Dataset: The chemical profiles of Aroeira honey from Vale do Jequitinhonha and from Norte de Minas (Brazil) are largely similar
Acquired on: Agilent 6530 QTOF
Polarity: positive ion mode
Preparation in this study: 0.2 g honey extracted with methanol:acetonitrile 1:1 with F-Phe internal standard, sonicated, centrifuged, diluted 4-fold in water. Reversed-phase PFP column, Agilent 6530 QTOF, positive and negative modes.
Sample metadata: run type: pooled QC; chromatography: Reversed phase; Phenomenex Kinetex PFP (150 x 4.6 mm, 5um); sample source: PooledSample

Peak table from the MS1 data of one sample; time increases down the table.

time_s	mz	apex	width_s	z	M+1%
598	183.100	1.2e3	5	-	-
598	109.074	1.2e3	4	-	-
598	518.166	1.2e3	7	-	-
598	349.122	4.6e3	12	1	29
598	351.140	2.3e3	7	-	-
598	128.072	1.2e3	4	-	-
598	230.079	1.1e3	12	-	-
599	304.174	2.0e3	4	-	-
599	305.161	1.7e3	6	-	-
599	315.157	1.4e3	8	-	-
599	325.127	2.9e3	4	1	30
599	267.114	2.7e3	6	-	-
599	161.060	1.9e3	20	-	-
599	165.054	1.4e3	5	-	-
599	116.930	1.3e3	6	-	-
599	122.130	1.2e3	9	-	-
599	349.189	1.1e3	4	-	-
600	391.156	1.8e3	5	-	-
600	159.067	3.4e3	4	-	-
600	330.133	1.8e3	4	-	-
600	261.127	1.8e3	6	-	-
601	309.124	4.4e3	4	-	-
601	267.061	2.5e3	11	-	-
601	136.112	2.0e3	29	-	-
601	194.116	1.8e3	9	-	-
601	310.129	1.6e3	4	-	-
601	226.141	1.4e3	5	-	-
601	353.158	1.3e3	5	-	-
601	289.126	1.1e3	4	-	-
601	155.107	1.1e3	5	-	-
601	109.101	4.2e3	6	1	13
601	384.156	2.2e3	4	-	-
601	399.153	1.7e3	6	-	-
601	367.133	1.3e3	4	-	-
601	289.087	1.2e3	7	-	-
601	158.153	1.1e3	11	-	-
602	333.154	2.1e3	8	-	-
602	238.107	2.1e3	4	-	-
602	121.029	1.8e3	11	-	-
602	393.105	1.7e3	5	-	-
602	220.135	1.4e3	4	-	-
602	158.097	1.2e3	16	-	-
602	221.119	1.1e3	8	-	-
602	259.151	1.1e3	9	-	-
602	289.164	1.7e3	4	-	-
602	114.092	1.4e3	28	-	-
602	126.967	1.2e3	8	-	-
603	315.152	1.6e3	11	-	-
603	149.061	1.3e3	5	-	-
603	215.123	1.3e3	5	-	-
603	373.040	1.7e3	4	-	-
604	549.215	1.5e3	11	-	-
604	308.142	1.4e3	6	-	-
604	151.075	1.2e3	6	-	-
604	261.053	1.4e3	5	-	-
604	119.048	1.3e3	3	-	-
604	171.058	1.1e3	5	-	-
605	179.071	4.0e3	5	-	-
605	363.200	2.8e3	5	-	-
605	155.033	2.5e3	3	-	-
605	271.110	2.0e3	5	-	-
605	147.046	1.3e3	3	-	-
605	387.158	1.2e3	5	-	-
605	383.155	1.1e3	4	-	-
605	367.128	3.4e3	5	1	30
605	261.131	1.9e3	7	-	-
605	383.150	1.3e3	5	-	-
606	150.092	3.1e3	4	-	-
606	323.057	1.4e3	4	-	-
606	388.134	1.1e3	13	-	-
606	362.196	3.2e3	4	-	-
606	132.045	2.8e3	8	-	-
606	136.075	2.7e3	4	-	-
606	423.086	2.6e3	4	-	-
606	133.065	2.4e3	6	-	-
606	231.077	2.4e3	5	-	-
606	255.109	2.2e3	6	-	-
606	533.221	1.5e3	10	-	-
606	151.113	1.4e3	8	-	-
607	206.082	3.6e3	4	-	-
607	176.071	1.8e3	5	-	-
607	133.062	1.6e3	4	-	-
607	135.080	1.4e3	3	-	-
607	160.075	1.3e3	8	-	-
607	377.086	1.2e3	4	-	-
607	185.074	1.1e3	4	-	-
607	321.126	1.1e3	8	-	-
607	311.115	3.4e3	6	-	-
607	146.060	3.3e3	11	-	-
607	139.111	2.6e3	6	-	-
607	122.068	2.0e3	5	-	-
607	333.148	1.7e3	5	-	-
607	357.152	1.7e3	8	-	-
607	259.152	1.5e3	10	-	-
607	262.108	1.4e3	11	-	-
607	413.064	1.4e3	5	-	-
607	372.171	1.3e3	6	-	-
608	367.077	3.3e3	8	-	-
608	314.130	2.5e3	4	-	-
608	225.149	1.9e3	4	-	-
608	254.117	1.8e3	5	-	-
608	217.106	1.3e3	8	-	-
608	377.172	1.1e3	6	-	-
608	300.124	3.2e3	5	-	-
608	148.075	2.6e3	6	-	-
608	121.084	2.5e3	4	-	-
608	333.187	2.2e3	18	1	36
608	418.244	2.1e3	5	-	-
608	127.039	2.1e3	9	-	-
608	547.200	1.8e3	8	-	-
608	459.280	1.4e3	4	-	-
608	188.039	1.3e3	3	-	-
609	476.307	2.2e3	4	-	-
609	150.126	2.0e3	10	-	-
609	103.054	1.8e3	6	-	-
609	267.114	1.7e3	4	-	-
609	343.136	1.6e3	7	-	-
609	359.167	1.2e3	7	-	-
609	331.137	1.1e3	4	-	-
610	455.181	4.7e3	4	1	35
610	347.085	2.8e3	47	-	-
610	517.224	1.1e3	14	-	-
611	180.102	4.8e3	3	1	15
611	162.092	3.5e3	7	-	-
611	310.164	1.9e3	4	-	-
611	348.103	1.8e3	4	-	-
611	112.076	1.2e3	5	-	-
611	105.033	1.2e3	13	-	-
611	211.028	2.7e3	2	-	-
611	200.107	1.9e3	4	-	-
611	205.017	1.7e3	6	-	-
611	171.092	1.4e3	4	-	-
611	209.113	1.4e3	4	-	-
611	131.085	1.3e3	3	-	-
611	211.123	1.2e3	2	-	-
611	453.171	1.1e3	5	-	-
612	147.079	3.5e3	5	-	-
612	233.079	3.3e3	5	-	-
612	227.111	2.7e3	9	-	-
612	134.060	2.0e3	7	-	-
612	309.120	1.5e3	7	-	-
612	213.073	1.5e3	6	-	-
612	195.054	1.5e3	3	-	-
612	414.168	1.3e3	3	-	-
612	295.049	1.3e3	7	-	-
612	306.208	1.2e3	5	-	-
612	446.797	1.2e3	20	-	-
612	495.240	1.1e3	4	-	-
612	255.061	1.8e3	4	-	-
612	129.070	1.7e3	8	-	-
612	159.010	1.7e3	5	-	-
612	110.071	1.4e3	27	-	-
612	249.148	1.2e3	3	-	-
612	125.095	1.1e3	6	-	-
613	279.163	1.7e3	4	-	-
613	495.243	1.6e3	4	-	-
613	387.145	1.1e3	5	-	-
613	303.145	1.6e3	5	-	-
613	209.154	1.4e3	4	-	-
613	274.108	1.4e3	6	-	-
613	363.117	1.3e3	3	-	-
613	394.169	1.1e3	9	-	-
613	215.126	1.1e3	9	-	-
614	420.156	4.7e3	4	-	-
614	122.131	1.3e3	10	-	-
614	201.123	1.3e3	13	-	-
614	261.043	1.3e3	10	-	-
614	217.108	1.2e3	4	-	-
614	373.147	1.1e3	3	-	-
614	341.138	2.0e3	5	-	-
614	181.086	1.5e3	4	-	-
615	121.029	2.4e3	13	-	-
615	317.119	2.1e3	12	-	-
615	315.157	1.9e3	13	-	-
615	279.159	1.6e3	14	-	-
615	111.082	1.2e3	5	-	-
615	273.181	1.1e3	13	-	-
615	338.093	2.5e3	7	-	-
615	297.097	1.8e3	8	-	-
615	455.180	1.1e3	7	-	-
616	251.122	2.1e3	5	-	-
616	273.101	2.1e3	4	-	-
616	308.113	1.8e3	17	-	-
616	306.113	1.7e3	3	-	-
616	197.071	1.5e3	9	-	-
616	122.128	1.2e3	5	-	-
616	533.216	1.1e3	3	-	-
616	159.067	3.2e3	4	-	-
617	135.044	4.3e3	9	-	-
617	123.116	1.7e3	13	-	-
617	189.128	4.3e3	4	1	24
617	165.129	2.7e3	5	-	-
617	439.187	2.3e3	4	-	-
617	133.100	1.5e3	13	-	-
617	217.104	1.4e3	4	-	-
617	128.951	1.3e3	34	-	-
618	119.086	4.2e3	4	-	-
618	165.127	3.5e3	4	-	-
618	309.104	3.4e3	4	-	-
618	161.132	2.7e3	4	-	-
618	135.117	2.2e3	5	-	-
618	475.207	1.4e3	6	-	-
618	305.154	1.4e3	4	-	-
618	399.223	1.4e3	5	-	-
618	185.106	1.2e3	4	-	-
618	128.953	1.2e3	6	-	-
618	147.117	2.8e3	4	-	-
618	227.108	1.8e3	6	-	-
618	303.145	1.5e3	10	-	-
618	165.092	1.1e3	6	-	-
619	244.942	2.6e3	287	-	-
619	308.108	1.1e3	4	-	-
619	337.124	2.6e3	4	-	-
619	270.112	2.1e3	3	-	-
619	258.113	1.6e3	4	-	-
619	416.247	1.6e3	4	-	-
619	133.928	1.4e3	43	-	-
619	289.123	1.3e3	5	-	-
620	288.125	3.7e3	4	-	-
620	357.112	1.5e3	5	-	-
620	100.932	1.3e3	5	-	-
620	335.103	2.2e3	17	-	-
620	265.025	1.8e3	5	-	-
620	388.131	1.4e3	14	-	-
620	411.190	1.2e3	8	-	-
620	107.049	1.2e3	6	-	-
620	242.118	1.1e3	6	-	-
620	179.069	1.1e3	11	-	-
620	273.185	1.1e3	13	-	-
620	140.956	1.1e3	16	-	-
621	261.129	2.2e3	23	-	-
621	441.298	1.3e3	40	-	-
621	262.112	1.3e3	5	-	-
621	139.112	1.1e3	7	-	-
621	350.128	3.1e3	15	-	-
621	367.129	3.0e3	4	-	-
621	111.044	2.0e3	7	-	-
621	315.154	1.8e3	7	-	-
621	361.140	1.7e3	4	-	-
621	150.127	1.6e3	6	-	-
621	287.108	1.2e3	3	-	-
622	943.992	2.2e3	8	-	-
622	137.098	1.4e3	12	-	-
622	435.184	1.3e3	5	-	-
622	309.118	1.2e3	3	-	-
622	153.138	1.2e3	19	-	-
622	382.149	1.6e3	26	-	-
622	126.967	1.1e3	22	-	-
623	333.159	2.2e3	4	-	-
623	335.105	2.0e3	2	-	-
623	241.106	1.9e3	3	-	-
623	137.964	1.1e3	28	-	-
623	144.081	1.1e3	6	-	-
623	283.109	2.6e3	7	-	-
623	150.113	2.2e3	27	-	-
623	193.931	1.2e3	3	-	-
624	261.126	2.2e3	5	-	-
624	201.121	1.2e3	8	-	-
624	153.092	1.1e3	8	-	-
624	367.062	1.6e3	5	-	-
624	349.184	1.5e3	9	-	-
624	460.159	1.1e3	4	-	-
625	149.096	4.6e3	5	-	-
625	121.100	2.5e3	7	-	-
625	113.963	2.1e3	58	-	-
625	287.112	1.6e3	13	-	-
625	223.064	1.1e3	13	-	-
625	284.223	4.3e3	4	1	24
625	123.081	3.7e3	5	-	-
625	309.100	2.2e3	3	-	-
625	257.137	1.3e3	3	-	-
626	365.102	2.8e3	20	1	22
626	118.086	2.5e3	129	-	-
626	207.099	1.9e3	6	-	-
626	201.126	1.2e3	9	-	-
626	185.073	1.2e3	4	-	-
626	325.271	1.2e3	39	-	-
626	310.122	1.2e3	5	-	-
626	135.117	1.2e3	12	-	-
626	497.193	1.3e3	3	-	-
626	503.304	1.1e3	4	-	-
627	520.332	1.7e3	4	-	-
627	309.114	1.6e3	5	-	-
627	124.991	1.5e3	8	-	-
627	352.170	1.1e3	5	-	-
627	229.017	1.7e3	5	-	-
627	273.102	1.6e3	4	-	-
627	235.027	1.5e3	7	-	-
627	227.117	1.2e3	6	-	-
627	367.118	1.1e3	7	-	-
628	189.128	3.1e3	8	-	-
628	263.127	2.3e3	4	-	-
628	197.070	1.9e3	4	-	-
628	219.061	1.7e3	5	-	-
628	387.134	1.4e3	5	-	-
628	373.151	1.4e3	7	-	-
628	388.136	1.3e3	5	-	-
628	163.122	1.1e3	8	-	-
628	371.157	2.1e3	5	-	-
628	393.105	1.7e3	3	-	-
628	312.164	1.5e3	7	-	-
628	179.064	1.3e3	4	-	-
628	225.149	1.3e3	5	-	-
628	328.144	1.2e3	6	-	-
628	139.006	1.2e3	12	-	-
628	125.059	1.1e3	6	-	-
629	195.033	3.2e3	5	-	-
629	315.157	2.2e3	6	-	-
629	293.103	1.5e3	5	-	-
629	291.112	1.4e3	3	-	-
629	122.132	1.3e3	7	-	-
629	313.173	1.3e3	3	-	-
629	311.022	1.1e3	7	-	-
629	139.075	1.1e3	14	-	-
629	167.062	1.1e3	8	-	-
629	158.154	1.9e3	8	-	-
629	211.006	1.5e3	9	-	-
630	363.110	1.4e3	8	-	-
630	539.267	1.2e3	5	-	-
630	213.069	1.2e3	17	-	-
631	209.115	4.8e3	16	-	-
631	138.089	2.0e3	8	-	-
631	374.196	1.8e3	4	-	-
631	111.080	1.5e3	8	-	-
631	388.130	1.5e3	13	-	-
631	131.085	1.4e3	14	-	-
631	377.212	1.1e3	7	-	-
631	209.154	2.3e3	4	-	-
631	125.096	1.3e3	6	-	-
632	355.131	2.8e3	3	-	-
632	305.157	1.6e3	27	-	-
632	112.995	1.2e3	6	-	-
632	116.931	1.2e3	28	-	-
632	249.110	1.1e3	12	-	-
632	285.125	1.7e3	9	-	-
632	249.145	1.7e3	3	-	-
633	197.049	3.6e3	6	-	-
633	200.060	2.3e3	11	-	-
633	311.140	1.6e3	13	-	-
633	410.189	1.6e3	8	-	-
633	303.177	1.4e3	16	-	-
633	210.126	1.4e3	14	-	-
633	151.112	1.4e3	10	-	-
633	323.141	1.3e3	5	-	-
634	179.143	3.5e3	29	-	-
634	311.104	3.4e3	4	1	24
634	487.215	2.0e3	3	-	-
634	167.035	1.6e3	25	-	-
634	122.128	1.3e3	6	-	-
634	376.129	1.2e3	4	-	-
634	303.143	1.1e3	4	-	-
634	199.064	1.8e3	6	-	-
634	241.143	1.6e3	6	-	-
635	477.202	4.4e3	5	1	35
635	173.080	4.1e3	5	-	-
635	111.044	2.2e3	6	-	-
635	371.165	1.9e3	5	-	-
635	315.152	1.8e3	6	-	-
636	155.070	1.8e3	4	-	-
636	100.932	1.4e3	19	-	-
636	427.153	1.3e3	6	-	-
636	217.107	2.9e3	7	-	-
636	401.157	1.8e3	5	-	-
636	281.092	1.8e3	8	-	-
636	307.111	1.3e3	5	-	-
636	194.082	1.2e3	6	-	-
637	339.135	4.0e3	5	-	-
637	317.118	1.8e3	18	-	-
637	194.080	1.6e3	6	-	-
637	263.125	2.2e3	4	-	-
638	251.125	4.5e3	4	-	-
638	254.083	2.4e3	4	-	-
638	363.119	1.8e3	7	-	-
638	150.091	1.2e3	2	-	-
638	256.966	1.1e3	4	-	-
638	111.090	1.1e3	5	-	-
638	235.044	2.4e3	4	-	-
638	189.050	2.0e3	4	-	-
638	302.992	1.8e3	4	-	-
638	177.022	1.7e3	3	-	-
638	460.276	1.7e3	4	-	-
639	109.065	4.0e3	10	-	-
639	109.028	2.4e3	4	-	-
639	495.182	2.3e3	4	-	-
639	302.996	2.1e3	4	-	-
639	355.102	2.1e3	3	-	-
639	186.045	1.8e3	3	-	-
639	146.059	1.8e3	7	-	-
639	517.225	2.8e3	4	1	31
639	167.067	2.1e3	6	-	-
639	417.085	1.4e3	4	-	-
639	240.994	1.2e3	6	-	-
640	279.157	1.4e3	18	-	-
640	110.069	1.1e3	16	-	-
640	291.119	1.1e3	7	-	-
640	137.098	1.6e3	6	-	-
641	327.142	2.0e3	5	-	-
641	150.119	1.9e3	13	-	-
641	169.122	1.7e3	5	-	-
641	401.115	1.2e3	10	-	-
